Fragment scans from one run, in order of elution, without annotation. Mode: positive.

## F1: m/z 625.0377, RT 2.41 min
m/z (Th), Int.
477.9902, 4
540.0058, 11
558.0170, 4
622.0289, 100
623.0314, 18

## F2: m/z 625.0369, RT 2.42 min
m/z (Th), Int.
477.9894, 5
540.0062, 13
558.0170, 5
622.0288, 100
623.0321, 17

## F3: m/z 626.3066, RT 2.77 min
m/z (Th), Int.
476.9996, 3
477.9887, 3
478.9946, 4
540.0046, 5
541.0098, 11
559.0217, 5
622.0288, 6
623.0317, 100
624.0335, 29

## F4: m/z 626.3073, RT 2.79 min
m/z (Th), Int.
384.2718, 4
456.9886, 4
477.9917, 3
540.0079, 4
541.0084, 14
559.0188, 5
622.0261, 5
623.0315, 100
624.0325, 26

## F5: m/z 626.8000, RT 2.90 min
m/z (Th), Int.
369.1404, 5
385.2538, 9
456.9906, 4
477.9907, 5
478.9903, 4
513.3177, 4
539.9991, 5
541.0081, 10
542.0101, 11
560.0240, 4
622.0244, 4
623.0320, 45
624.0320, 100
625.0344, 13

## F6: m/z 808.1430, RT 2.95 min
m/z (Th), Int.
143.0737, 4
158.0961, 44
159.1011, 8
170.0959, 56
171.0990, 11
187.1224, 100
188.1266, 17
622.0333, 10
644.0121, 8

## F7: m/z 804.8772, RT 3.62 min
m/z (Th), Int.
129.1044, 4
155.0822, 15
260.1139, 4
284.1268, 5
302.1346, 100
303.1376, 15
304.1378, 4
481.7373, 4

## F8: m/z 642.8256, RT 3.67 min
m/z (Th), Int.
70.0658, 8
127.0854, 5
155.0816, 16
156.0831, 3
205.0810, 10
241.1298, 5
284.1231, 5
302.1352, 100
303.1375, 14
304.1352, 4
399.2321, 3
401.2065, 4
528.2785, 8
629.3253, 4

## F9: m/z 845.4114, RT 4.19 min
m/z (Th), Int.
70.0662, 9
183.1493, 100
184.1520, 12
188.0706, 16
205.0968, 11
211.1440, 52
268.1666, 10
318.1809, 16
415.2345, 60
416.2373, 19
484.2413, 8
743.3645, 9
743.8679, 8
845.4099, 81

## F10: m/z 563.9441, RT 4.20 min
m/z (Th), Int.
70.0662, 8
104.0532, 9
129.1033, 7
146.0590, 23
159.0913, 26
167.1177, 5
183.1500, 52
184.1521, 7
185.0917, 6
188.0708, 100
189.0752, 13
205.0972, 18
211.1447, 14
355.1973, 7

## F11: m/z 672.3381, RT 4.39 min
m/z (Th), Int.
70.0660, 8
129.1025, 10
146.0600, 19
159.0926, 22
183.1492, 37
184.1084, 7
188.0708, 100
189.0750, 20
205.0971, 28
211.1449, 22
212.1016, 32
318.1836, 8
325.1842, 14
422.2330, 10

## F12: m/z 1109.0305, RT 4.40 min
m/z (Th), Int.
86.0972, 11
183.1501, 22
211.1458, 34
212.1033, 52
316.1540, 12
415.2336, 100
416.2368, 29
422.2390, 13
527.2465, 11
845.4093, 10
950.9617, 33
951.4568, 37
951.9648, 19
1109.0292, 54

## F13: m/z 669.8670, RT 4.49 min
m/z (Th), Int.
86.0970, 32
143.1186, 31
200.1388, 21
226.1187, 58
244.0924, 33
355.1616, 100
356.1647, 19
357.1756, 18
426.2348, 16
454.2301, 71
455.2350, 17
525.2683, 16
567.3128, 22
624.3325, 18

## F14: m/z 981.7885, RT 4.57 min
m/z (Th), Int.
183.1481, 60
185.1280, 21
188.0714, 30
189.0732, 9
205.0989, 24
211.1435, 48
212.1037, 18
300.1935, 60
301.1974, 11
318.1798, 17
415.2349, 100
416.2341, 22
718.3354, 16
929.4320, 13

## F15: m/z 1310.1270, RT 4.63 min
m/z (Th), Int.
183.1493, 9
211.1441, 13
415.2349, 54
416.2375, 12
534.2247, 10
546.2771, 9
605.2576, 26
606.2595, 9
690.3441, 16
691.3505, 6
700.3291, 6
718.3395, 44
719.3436, 19
1310.1255, 100

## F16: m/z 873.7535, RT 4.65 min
m/z (Th), Int.
159.0915, 21
183.1493, 70
188.0705, 95
205.0970, 42
211.1445, 52
212.1049, 22
318.1824, 14
415.2351, 100
416.2366, 27
534.2209, 17
605.2527, 25
690.3472, 16
718.3395, 51
719.3469, 20

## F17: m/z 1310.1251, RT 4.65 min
m/z (Th), Int.
141.1016, 8
183.1492, 15
211.1446, 29
415.2336, 65
416.2372, 16
534.2256, 14
546.2853, 8
605.2574, 30
606.2590, 11
690.3457, 22
718.3416, 43
719.3474, 16
1103.5148, 9
1310.1254, 100

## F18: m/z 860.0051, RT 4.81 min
m/z (Th), Int.
169.1335, 84
197.1284, 65
230.1136, 79
231.1698, 46
240.0990, 43
258.1086, 100
437.2037, 44
441.3073, 45
615.8696, 50
730.9511, 43
731.4540, 48
850.4980, 44
851.0005, 43
860.0049, 99

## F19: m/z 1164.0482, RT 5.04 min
m/z (Th), Int.
183.1493, 41
188.0714, 22
205.0985, 20
211.1449, 33
212.1024, 20
415.2355, 100
416.2403, 34
534.2246, 22
924.4178, 15
947.4451, 17
950.9595, 17
951.4564, 29
1158.5251, 40
1159.5238, 33

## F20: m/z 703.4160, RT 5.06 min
m/z (Th), Int.
86.0970, 62
136.0753, 100
169.1329, 24
181.0971, 30
183.1489, 25
197.1270, 18
199.1806, 63
211.1441, 20
227.1751, 63
231.1707, 58
258.1082, 24
292.1298, 69
421.1723, 42
647.3394, 35

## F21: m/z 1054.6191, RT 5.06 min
m/z (Th), Int.
136.0752, 42
199.1809, 25
227.1756, 51
258.1071, 23
292.1300, 60
390.2377, 24
405.2139, 22
421.1706, 31
428.2141, 23
441.3083, 42
518.2999, 29
647.3411, 71
648.3411, 24
1054.6185, 100

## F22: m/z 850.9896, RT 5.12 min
m/z (Th), Int.
120.0801, 24
169.1333, 69
183.1498, 38
197.1274, 27
211.1465, 45
231.1724, 48
338.1359, 79
409.2090, 64
437.2031, 100
438.2096, 33
441.3085, 42
550.2881, 54
630.8421, 22
631.3435, 21

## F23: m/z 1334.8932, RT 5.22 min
m/z (Th), Int.
441.3074, 45
526.2706, 26
673.3338, 30
693.8439, 54
694.3503, 34
730.9539, 55
731.4549, 62
798.9092, 100
799.4114, 86
799.9106, 46
1094.6737, 33
1135.5754, 26
1151.6907, 51
1152.6942, 42

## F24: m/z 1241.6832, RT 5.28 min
m/z (Th), Int.
136.0759, 100
441.3082, 90
730.9531, 77
734.3734, 75
807.9091, 73
808.4095, 67
864.4498, 98
864.9517, 75
920.9893, 75
921.4979, 80
1131.0741, 72
1131.5774, 99
1151.6954, 97
1241.6873, 69

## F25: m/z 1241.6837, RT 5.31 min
m/z (Th), Int.
136.0752, 97
441.3079, 100
649.3241, 77
730.9535, 71
731.4545, 69
734.3718, 81
734.8764, 68
807.9101, 79
864.4487, 89
864.9525, 85
921.4985, 74
1131.0737, 72
1131.5776, 68
1151.6903, 93

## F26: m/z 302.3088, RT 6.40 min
m/z (Th), Int.
88.0750, 5
106.0864, 13
284.2928, 12
285.2945, 5
302.3066, 100

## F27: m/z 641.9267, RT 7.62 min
m/z (Th), Int.
89.0606, 35
124.0813, 13
133.0859, 100
144.0785, 23
166.0926, 11
177.1124, 83
188.1048, 14
221.1375, 23
289.1649, 15
333.1852, 27
375.1987, 10
385.2553, 13
399.2714, 11
639.4079, 12

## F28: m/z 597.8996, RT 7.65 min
m/z (Th), Int.
89.0602, 54
124.0832, 16
133.0875, 100
144.0753, 21
146.0960, 21
166.0902, 18
177.1102, 47
221.1383, 41
289.1617, 21
333.1857, 24

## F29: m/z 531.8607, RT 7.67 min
m/z (Th), Int.
85.1032, 19
89.0610, 100
102.0675, 21
133.0852, 98
144.0781, 21
177.1111, 69
188.1024, 25
221.1400, 30
289.1622, 20
333.1898, 35
377.2186, 21
507.2820, 26

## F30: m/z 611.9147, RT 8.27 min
m/z (Th), Int.
89.0612, 92
133.0860, 100
144.0826, 83
166.0870, 58

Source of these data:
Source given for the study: food fermentation metagenome
Instrument: maXis
Study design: Longitudinal metabolomics of milk fermented into yogurt, including home-fermented yogurt, used as a tutorial dataset. The design contrasts yogurt samples with the unfermented milk.
Preparation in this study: Ethanol extraction (FoodOmics protocol); C18 reversed-phase UHPLC on a Bruker maXis Impact QTOF, positive polarity, LC-MS and LC-MS/MS.
Treatment: fermented with yogurt culture
Material: yogurt (milk with yogurt culture)
Extract: ethanol
Method: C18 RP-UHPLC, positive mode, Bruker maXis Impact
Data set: Qiime2 Metabolomics Plugin - Tutorial - Longitudinal Data
Tags: longitudinal data, yogurt fermentation
MassIVE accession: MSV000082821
